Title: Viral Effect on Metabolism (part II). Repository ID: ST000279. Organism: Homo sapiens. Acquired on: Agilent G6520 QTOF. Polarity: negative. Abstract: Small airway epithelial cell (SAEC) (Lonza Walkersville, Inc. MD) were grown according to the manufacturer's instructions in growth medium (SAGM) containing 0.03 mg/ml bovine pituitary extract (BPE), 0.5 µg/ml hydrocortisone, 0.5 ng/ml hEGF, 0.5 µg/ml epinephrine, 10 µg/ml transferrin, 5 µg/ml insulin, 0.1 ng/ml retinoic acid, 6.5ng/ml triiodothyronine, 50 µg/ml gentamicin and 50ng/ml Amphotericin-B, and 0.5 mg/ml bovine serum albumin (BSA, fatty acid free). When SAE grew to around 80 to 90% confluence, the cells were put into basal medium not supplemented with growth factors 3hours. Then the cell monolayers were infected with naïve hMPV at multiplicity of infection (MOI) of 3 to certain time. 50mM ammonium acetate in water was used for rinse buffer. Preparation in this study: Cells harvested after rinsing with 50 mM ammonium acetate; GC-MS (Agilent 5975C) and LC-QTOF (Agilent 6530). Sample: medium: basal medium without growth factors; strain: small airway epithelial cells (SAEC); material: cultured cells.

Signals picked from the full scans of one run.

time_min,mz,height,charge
6.03,744.516,2.0e3,1
6.03,233.002,1.8e3,-
6.03,352.855,1.3e3,-
6.04,783.494,2.0e3,-
6.04,174.957,1.3e3,-
6.08,366.052,2.2e3,-
6.09,798.471,1.9e3,-
6.09,176.984,1.4e3,-
6.11,780.478,1.7e3,-
6.14,262.074,2.2e3,-
6.14,301.071,1.7e3,-
6.16,174.059,2.5e3,-
6.16,756.473,2.0e3,-
6.16,781.476,1.3e3,-
6.18,372.109,2.5e3,-
6.18,341.107,1.9e3,-
6.19,503.162,2.4e3,-
6.21,180.992,3.0e3,-
6.21,416.267,1.6e3,-
6.21,318.147,1.4e3,-
6.23,263.044,2.6e3,-
6.23,352.037,2.0e3,-
6.23,287.099,1.8e3,-
6.23,344.985,1.3e3,-
6.26,257.047,1.4e3,-
6.26,194.985,1.4e3,-
6.26,347.011,1.3e3,-
6.28,430.974,1.8e3,-
6.28,119.136,1.5e3,-
6.28,301.074,1.5e3,-
6.28,347.088,1.3e3,-
6.29,130.993,2.9e3,-
6.31,215.037,1.5e3,-
6.31,135.971,1.2e3,-
6.33,115.075,2.8e3,-
6.33,289.064,1.5e3,-
6.33,802.552,1.4e3,1
6.33,754.462,1.3e3,-
6.34,275.105,2.8e3,-
6.34,794.949,2.0e3,-
6.34,291.104,1.7e3,-
6.36,730.463,2.1e3,1
6.36,372.112,1.9e3,-
6.36,365.258,1.5e3,-
6.36,174.956,1.5e3,-
6.36,265.032,1.4e3,-
6.38,248.047,2.2e3,-
6.38,271.027,1.9e3,-
6.39,327.016,2.1e3,-
6.39,432.261,1.7e3,-
6.39,392.138,1.4e3,-
6.41,755.457,1.7e3,-
6.43,230.987,3.4e3,-
6.43,202.053,3.3e3,-
6.43,181.069,2.5e3,-
6.44,344.987,1.3e3,-
6.44,407.277,1.3e3,-
6.46,397.134,1.4e3,-
6.48,136.937,2.5e3,-
6.48,268.078,2.1e3,-
6.48,300.113,1.5e3,-
6.48,165.027,1.4e3,-
6.48,194.989,1.3e3,-
6.49,957.970,3.5e3,-
6.49,325.184,2.6e3,-
6.49,311.168,2.6e3,-
6.49,337.234,2.4e3,1
6.49,269.247,2.3e3,-
6.49,137.028,2.2e3,-
6.49,956.972,1.9e3,-
6.49,307.014,1.8e3,-
6.49,192.070,1.7e3,-
6.49,276.051,1.7e3,-
6.49,882.999,1.6e3,-
6.49,242.177,1.6e3,-
6.49,125.009,1.5e3,-
6.49,969.002,1.4e3,-
6.49,365.252,1.4e3,-
6.49,267.230,1.3e3,-
6.49,297.151,1.3e3,-
6.51,341.027,1.7e3,-
6.51,448.260,1.6e3,-
6.51,232.924,1.4e3,-
6.51,132.936,1.3e3,-
6.54,263.044,2.3e3,-
6.56,129.087,1.8e3,-
6.56,347.089,1.3e3,-
6.58,447.267,1.3e3,-
6.59,117.058,1.6e3,-
6.59,341.023,1.4e3,-
6.59,261.126,1.3e3,-
6.61,345.089,2.8e3,-
6.61,266.150,1.9e3,-
6.61,300.114,1.3e3,-
6.63,330.120,3.2e3,-
6.63,287.100,2.0e3,-
6.63,388.132,1.8e3,-
6.64,448.261,1.4e3,-
6.64,223.016,1.3e3,-
6.64,271.029,1.3e3,-
6.64,417.095,1.2e3,-
6.68,391.092,1.4e3,-
6.69,351.080,2.7e3,-
6.71,344.980,1.2e3,-
6.73,268.081,1.5e3,-
6.74,413.137,1.8e3,-
6.76,359.068,3.1e3,1
6.76,435.117,2.4e3,-
6.76,426.155,1.5e3,-
6.81,218.994,1.6e3,-
6.81,235.182,1.4e3,-
6.83,435.116,2.4e3,-
6.84,331.088,2.9e3,-
6.84,455.182,1.9e3,-
6.84,427.179,1.4e3,-
6.86,124.007,3.1e3,-
6.86,192.069,1.5e3,-
6.88,365.266,1.2e3,-
6.89,218.996,1.7e3,-
6.91,359.130,2.2e3,-
6.91,129.089,1.9e3,-
6.93,384.143,3.7e3,-
6.93,263.037,1.8e3,-
6.93,513.110,1.7e3,-
6.94,291.126,2.8e3,-
6.96,330.096,4.1e3,-
6.98,387.043,2.0e3,-
6.98,144.997,1.2e3,-
6.98,487.179,1.2e3,-
7.01,449.127,2.1e3,-
7.01,235.181,1.5e3,-
7.01,771.461,1.4e3,-
7.03,319.026,2.8e3,-
7.04,345.090,1.6e3,-
7.04,242.174,1.5e3,-
7.06,344.103,1.5e3,-
7.06,242.179,1.3e3,-
7.08,365.109,1.2e3,-
7.13,881.024,1.4e3,-
7.14,144.993,1.2e3,-
7.16,348.119,1.7e3,-
7.16,555.095,1.6e3,-
7.21,426.155,1.5e3,-
7.21,275.106,1.4e3,-
7.23,427.177,1.3e3,-
7.24,439.186,1.5e3,-
7.24,344.984,1.3e3,-
7.24,165.023,1.2e3,-
7.26,190.054,1.5e3,-
7.29,129.088,1.7e3,-
7.31,665.187,3.2e3,-
7.33,498.222,1.6e3,-
7.34,427.179,1.3e3,-
7.38,285.046,2.8e3,-
7.38,430.978,1.5e3,-
7.38,174.060,1.4e3,-
7.38,596.341,1.3e3,-
7.39,341.011,1.3e3,-
7.41,242.076,3.1e3,-
7.41,330.108,3.0e3,-
7.43,74.025,2.9e3,-
7.43,612.341,1.2e3,-
7.53,359.134,1.6e3,-
7.53,221.051,1.2e3,-
7.58,275.105,1.6e3,-
7.58,341.010,1.6e3,-
7.58,291.116,1.6e3,-
7.58,124.996,1.5e3,-
7.59,483.170,1.5e3,-
7.61,359.129,1.9e3,-
7.61,426.156,1.3e3,-
7.63,330.114,3.1e3,-
7.63,262.074,1.4e3,-
7.63,119.135,1.3e3,-
7.63,433.289,1.3e3,-
7.64,687.170,2.2e3,1
7.64,833.239,1.5e3,-
7.64,272.087,1.5e3,-
7.66,375.119,4.0e3,-
7.68,233.046,4.0e3,-
7.68,205.050,2.5e3,-
7.68,117.058,1.7e3,-
7.68,597.367,1.4e3,-
7.69,519.118,3.2e3,1
7.69,430.982,1.5e3,-
7.71,547.140,2.2e3,-
7.73,818.269,1.5e3,-
7.73,129.089,1.5e3,-
7.73,325.183,1.4e3,-
7.73,563.103,1.3e3,-
7.73,265.016,1.3e3,-
7.74,158.083,1.5e3,-
7.74,344.981,1.5e3,-
7.76,223.015,2.1e3,-
7.76,985.316,2.0e3,1
7.76,365.083,2.0e3,-
7.76,480.968,1.3e3,-
7.78,144.996,2.1e3,-
7.78,483.171,1.6e3,-
7.79,116.963,2.2e3,-
